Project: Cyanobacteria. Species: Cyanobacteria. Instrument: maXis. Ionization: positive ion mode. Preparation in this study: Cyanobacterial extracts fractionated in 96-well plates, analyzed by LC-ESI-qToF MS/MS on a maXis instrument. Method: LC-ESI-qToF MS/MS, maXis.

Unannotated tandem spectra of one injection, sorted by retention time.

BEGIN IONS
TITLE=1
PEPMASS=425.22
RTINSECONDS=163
136.48 7
140.07 7
178.46 7
193.08 52
194.08 7
206.13 7
207.10 14
211.42 7
220.50 9
221.11 31
234.12 8
251.12 11
252.24 7
281.55 8
293.13 23
295.11 7
331.02 7
337.16 7
343.99 7
353.26 7
359.18 9
373.20 9
380.07 8
391.21 9
393.18 9
410.40 8
423.20 13
425.21 100
END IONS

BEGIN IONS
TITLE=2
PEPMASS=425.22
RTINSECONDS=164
126.49 5
137.10 5
141.05 4
143.12 5
159.01 5
160.13 5
161.06 5
167.07 7
193.08 25
194.09 10
206.13 5
221.11 6
293.14 38
294.14 10
295.14 4
305.14 7
309.13 5
321.16 8
345.18 5
370.37 5
391.21 14
392.22 6
393.19 8
407.20 6
423.20 9
423.27 5
423.47 5
425.21 100
END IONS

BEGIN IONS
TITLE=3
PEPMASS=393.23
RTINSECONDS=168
155.10 2
177.09 4
193.08 6
207.10 4
208.10 2
219.10 2
222.12 2
233.12 3
259.13 2
261.14 8
268.13 2
277.14 17
277.19 2
278.14 4
291.16 3
322.16 2
343.19 2
345.20 3
346.22 2
357.19 3
359.18 3
359.22 2
361.20 4
375.21 6
376.22 2
376.25 3
391.21 21
393.22 100
END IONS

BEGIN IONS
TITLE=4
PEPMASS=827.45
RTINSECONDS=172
167.07 4
177.05 4
189.09 3
191.10 3
193.08 17
203.04 3
204.11 3
221.11 3
249.11 3
259.13 4
275.12 3
293.14 31
294.14 8
361.20 3
391.21 6
393.19 7
395.21 3
409.22 7
410.22 4
422.21 3
422.71 5
425.21 100
426.22 39
427.22 8
439.26 3
441.18 3
441.27 3
518.35 3
END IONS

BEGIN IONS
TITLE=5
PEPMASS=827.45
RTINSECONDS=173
150.07 3
177.09 6
193.08 16
206.13 3
207.10 4
221.11 4
259.13 4
289.17 4
291.16 3
293.14 22
294.14 6
295.14 4
359.18 6
373.20 4
390.12 4
391.20 4
392.20 4
393.19 9
393.21 4
406.22 4
407.21 4
409.21 5
421.25 4
423.20 6
424.20 4
425.21 100
426.22 33
439.26 4
END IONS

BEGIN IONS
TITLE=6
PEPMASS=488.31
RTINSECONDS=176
105.05 8
173.13 8
177.02 8
182.11 7
216.15 8
227.10 7
228.56 7
244.06 9
257.99 10
263.14 8
267.21 7
329.11 8
332.92 8
344.67 9
350.97 10
369.25 8
380.05 8
389.17 7
405.26 8
408.02 8
408.12 8
413.27 7
435.11 7
450.68 9
475.86 7
485.79 9
486.12 11
488.30 100
END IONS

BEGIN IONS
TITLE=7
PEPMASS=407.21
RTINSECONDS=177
81.40 10
107.09 10
113.40 10
154.09 10
161.06 16
167.07 10
189.05 10
190.57 10
193.08 12
207.06 13
209.07 13
210.05 10
233.11 10
245.12 9
251.12 11
273.10 17
275.12 25
277.14 17
290.18 12
293.13 21
302.62 9
329.18 9
356.16 10
369.17 13
388.18 14
405.19 11
405.26 29
407.20 100
END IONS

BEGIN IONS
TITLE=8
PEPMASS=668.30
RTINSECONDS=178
116.07 10
116.10 6
230.15 7
250.10 6
295.12 7
325.13 14
339.15 25
377.23 5
378.17 6
422.19 20
423.20 7
441.20 5
482.20 6
485.77 6
515.29 6
558.25 8
576.26 6
583.27 6
585.25 11
588.28 9
622.28 7
632.31 10
633.31 7
648.31 8
654.31 9
666.31 6
668.29 100
668.36 9
END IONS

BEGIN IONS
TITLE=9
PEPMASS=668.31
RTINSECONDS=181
242.10 4
249.08 3
295.13 3
321.14 5
325.14 7
339.15 23
340.16 4
378.16 3
395.18 2
422.19 29
423.19 6
516.23 3
517.23 3
535.26 3
541.23 3
549.28 5
550.28 2
585.25 6
586.25 3
587.25 4
588.29 2
589.29 4
600.29 3
601.29 2
632.31 25
633.32 6
634.32 3
668.29 100
END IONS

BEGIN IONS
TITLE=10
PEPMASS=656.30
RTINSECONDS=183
116.07 6
141.91 6
142.05 6
171.11 6
182.04 6
216.14 5
224.05 9
225.05 6
238.10 9
244.10 7
244.13 15
274.14 10
280.11 15
281.11 7
294.16 9
325.14 9
326.13 7
377.15 6
456.10 7
473.26 7
518.30 6
535.27 6
610.29 10
636.31 6
640.32 12
642.31 100
643.31 12
656.29 15
END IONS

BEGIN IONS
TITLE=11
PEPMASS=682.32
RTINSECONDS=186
119.02 6
134.04 6
136.97 7
277.11 7
288.17 6
305.17 7
309.15 10
321.17 7
334.16 8
339.15 10
347.17 7
353.17 45
354.16 10
377.23 8
390.20 7
411.64 7
436.21 27
437.20 12
459.23 7
504.42 7
516.24 6
546.28 7
599.26 11
600.27 7
605.18 7
646.33 13
680.31 8
682.31 100
END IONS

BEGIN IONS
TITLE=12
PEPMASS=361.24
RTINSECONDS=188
48.35 7
107.08 5
149.02 5
157.06 5
158.96 6
165.12 6
168.09 5
168.11 6
177.10 5
190.14 6
206.09 6
216.13 6
217.08 6
227.76 6
228.17 6
231.14 5
258.10 6
264.07 5
273.10 5
281.15 6
283.10 6
297.19 5
325.17 6
349.64 5
359.22 53
361.20 20
361.23 100
361.29 7
END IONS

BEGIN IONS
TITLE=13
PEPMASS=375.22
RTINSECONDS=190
114.34 4
122.07 6
159.08 6
174.08 4
193.08 14
209.11 4
213.17 5
216.11 5
217.11 6
220.07 5
229.06 4
243.13 7
244.94 5
259.15 4
261.15 4
271.58 4
277.14 5
294.61 6
301.18 5
329.17 5
331.16 6
340.21 7
343.19 9
344.18 4
345.20 10
357.21 13
373.20 14
375.21 100
END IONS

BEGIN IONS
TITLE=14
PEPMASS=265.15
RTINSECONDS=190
123.11 10
129.08 9
132.09 10
133.10 8
144.07 9
144.09 8
145.10 9
149.10 13
154.08 13
158.96 9
162.90 9
175.94 12
179.11 9
185.09 9
194.07 10
194.99 8
198.06 10
198.10 8
199.08 9
199.11 10
203.12 10
205.10 10
221.11 9
223.94 16
226.10 8
263.13 9
263.17 10
265.14 100
END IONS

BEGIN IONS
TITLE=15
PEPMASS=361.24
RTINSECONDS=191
122.06 8
131.08 9
134.98 8
151.01 8
152.06 6
181.13 7
196.09 8
208.60 10
209.02 6
213.03 7
221.16 6
226.05 7
239.03 7
251.52 7
257.11 8
257.19 10
261.21 7
279.12 7
282.56 8
283.09 12
283.16 7
285.10 7
297.08 7
334.61 9
359.22 81
361.19 7
361.23 100
361.30 7
END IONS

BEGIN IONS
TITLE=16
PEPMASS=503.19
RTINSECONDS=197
57.18 10
133.11 8
163.15 9
179.07 8
190.03 9
205.12 11
221.12 8
222.12 11
259.17 8
278.15 8
289.18 8
301.11 8
311.37 10
334.24 8
389.23 13
404.25 10
406.25 8
419.23 16
419.32 8
420.24 12
421.25 100
422.26 30
423.26 12
441.00 8
483.30 8
501.18 35
501.30 9
503.18 36
END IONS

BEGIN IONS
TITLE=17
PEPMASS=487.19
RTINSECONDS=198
120.09 5
124.05 5
126.97 5
158.12 6
205.08 6
215.11 5
216.98 6
234.44 5
234.72 5
266.00 6
303.31 5
314.18 6
321.61 5
333.11 6
377.94 6
403.25 11
404.25 7
405.26 100
406.27 31
407.28 7
419.24 5
461.02 6
472.36 11
485.10 7
485.19 40
487.11 5
487.19 42
487.24 9
END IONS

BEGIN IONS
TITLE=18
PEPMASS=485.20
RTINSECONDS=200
84.73 4
133.09 4
169.12 4
185.08 4
189.76 4
219.17 4
239.30 4
246.16 5
259.17 4
278.47 4
291.90 5
304.91 4
338.93 4
356.60 4
383.73 5
384.71 4
403.24 13
404.26 8
405.26 100
406.19 4
406.26 23
441.09 4
453.10 4
459.77 4
465.12 4
483.16 4
485.11 6
485.19 41
END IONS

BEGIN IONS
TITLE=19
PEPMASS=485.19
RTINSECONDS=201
130.98 5
151.07 5
153.09 7
206.17 5
209.13 5
216.94 6
229.08 6
233.17 5
251.12 8
273.08 6
280.99 5
300.09 5
304.12 5
331.22 5
372.13 5
375.12 5
376.16 5
377.23 6
391.20 5
396.66 6
400.00 5
403.24 17
405.26 100
406.26 32
407.27 9
468.77 5
483.17 7
485.19 42
END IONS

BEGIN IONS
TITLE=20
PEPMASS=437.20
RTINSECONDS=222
47.89 8
137.97 8
193.08 7
220.93 6
225.07 8
231.00 8
231.11 8
237.08 6
245.15 8
248.02 6
274.15 7
283.04 7
287.16 7
297.13 7
307.72 7
310.95 6
327.18 6
333.24 7
346.59 7
346.91 7
348.16 7
358.55 6
359.22 15
388.07 6
388.90 6
403.17 7
417.19 7
437.20 100
END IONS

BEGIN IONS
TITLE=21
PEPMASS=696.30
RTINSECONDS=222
82.74 13
155.11 9
232.93 8
261.14 9
306.86 11
321.12 9
357.22 11
370.13 9
441.95 9
452.18 9
505.72 9
506.67 9
519.22 12
523.11 10
540.23 12
542.24 10
568.97 12
581.21 15
599.23 14
616.34 11
638.79 9
639.08 10
641.24 9
652.26 12
658.54 9
664.22 9
678.27 12
696.29 100
END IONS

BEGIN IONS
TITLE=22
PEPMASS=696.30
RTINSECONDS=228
156.11 2
224.09 1
321.15 2
322.15 2
350.14 1
430.93 2
438.19 2
450.19 3
535.27 1
540.21 3
581.21 4
595.22 2
596.19 2
598.18 1
599.23 4
601.23 2
607.48 1
634.27 2
636.41 1
640.22 2
652.26 4
653.26 3
654.26 3
670.30 1
678.27 8
679.28 3
696.29 100
696.44 2
END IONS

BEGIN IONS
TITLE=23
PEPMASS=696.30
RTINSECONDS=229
234.07 2
249.09 4
265.08 3
321.14 5
322.15 3
339.15 2
398.13 4
437.20 2
438.19 3
452.19 3
496.19 3
546.24 2
580.21 3
584.25 2
599.23 5
634.25 2
640.22 4
642.30 3
651.26 2
652.26 4
654.25 3
660.33 3
678.27 8
679.28 6
680.26 3
681.28 2
696.22 2
696.29 100
END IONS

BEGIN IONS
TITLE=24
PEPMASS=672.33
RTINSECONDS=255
116.07 12
148.04 10
198.12 18
199.11 10
201.13 10
228.14 14
230.15 23
236.09 11
274.14 17
292.11 21
294.10 13
312.12 11
345.21 16
444.25 14
546.24 12
622.29 77
623.29 11
624.27 19
625.31 15
638.28 22
639.29 19
644.30 11
654.31 100
655.32 25
656.32 21
657.31 20
670.30 18
672.32 49
END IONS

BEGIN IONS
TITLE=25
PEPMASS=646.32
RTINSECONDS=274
113.11 11
171.09 11
202.10 11
210.05 12
212.10 15
228.15 15
230.15 19
243.04 11
264.12 14
275.14 10
292.11 21
306.17 10
310.12 13
330.13 11
359.20 15
415.17 10
430.24 19
445.27 10
517.31 10
592.31 14
596.28 100
597.28 31
598.28 50
598.95 10
628.30 83
629.30 28
630.30 44
646.30 28
END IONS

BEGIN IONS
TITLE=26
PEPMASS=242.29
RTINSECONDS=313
61.37 8
75.86 6
94.92 7
101.91 7
105.07 7
107.97 8
113.06 9
113.97 8
119.09 8
128.14 6
135.05 8
154.97 6
155.00 8
156.01 8
163.98 7
168.82 7
171.12 9
181.99 6
183.99 7
188.09 6
200.10 7
200.65 12
209.61 6
209.98 7
224.14 6
229.08 7
240.09 7
242.28 100
END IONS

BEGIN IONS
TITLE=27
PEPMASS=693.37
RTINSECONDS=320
119.08 6
129.07 8
135.10 7
214.93 5
220.16 6
242.06 7
242.93 5
248.16 6
271.16 6
278.21 7
288.15 6
361.19 6
371.19 6
408.19 6
432.25 6
433.25 7
546.29 9
547.29 9
553.86 6
556.25 6
561.82 8
571.72 6
580.76 6
583.84 6
598.81 6
641.80 7
693.36 100
693.55 6
END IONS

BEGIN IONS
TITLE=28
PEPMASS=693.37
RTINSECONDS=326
134.10 3
156.08 2
211.07 2
220.17 2
288.16 3
290.16 2
301.17 1
347.17 1
387.25 2
409.25 2
431.23 5
432.24 2
444.19 2
449.24 3
489.08 2
500.29 2
546.12 2
546.29 10
547.30 5
547.51 2
555.72 2
557.94 1
571.26 3
649.37 1
653.55 1
691.30 2
693.36 100
693.50 3
END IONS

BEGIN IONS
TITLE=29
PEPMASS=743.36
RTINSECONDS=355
140.05 3
150.05 3
277.08 4
299.14 7
359.16 8
360.16 6
371.17 3
372.16 4
377.17 3
391.19 4
481.15 4
521.21 4
575.21 4
613.22 5
627.24 3
629.33 4
643.34 4
647.33 4
675.30 7
679.36 4
693.31 4
694.32 4
698.85 3
708.36 4
725.35 7
726.34 3
743.35 100
743.47 5
END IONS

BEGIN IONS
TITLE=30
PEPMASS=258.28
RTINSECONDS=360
67.29 6
92.45 6
103.07 7
115.08 5
135.12 6
142.19 8
143.11 5
170.02 6
177.12 5
181.12 5
188.02 8
209.05 5
214.93 5
217.96 6
223.09 8
223.17 6
229.86 5
232.65 7
233.03 8
240.27 6
241.11 6
244.63 6
247.03 6
256.26 15
256.30 40
258.13 6
258.28 100
258.32 7
END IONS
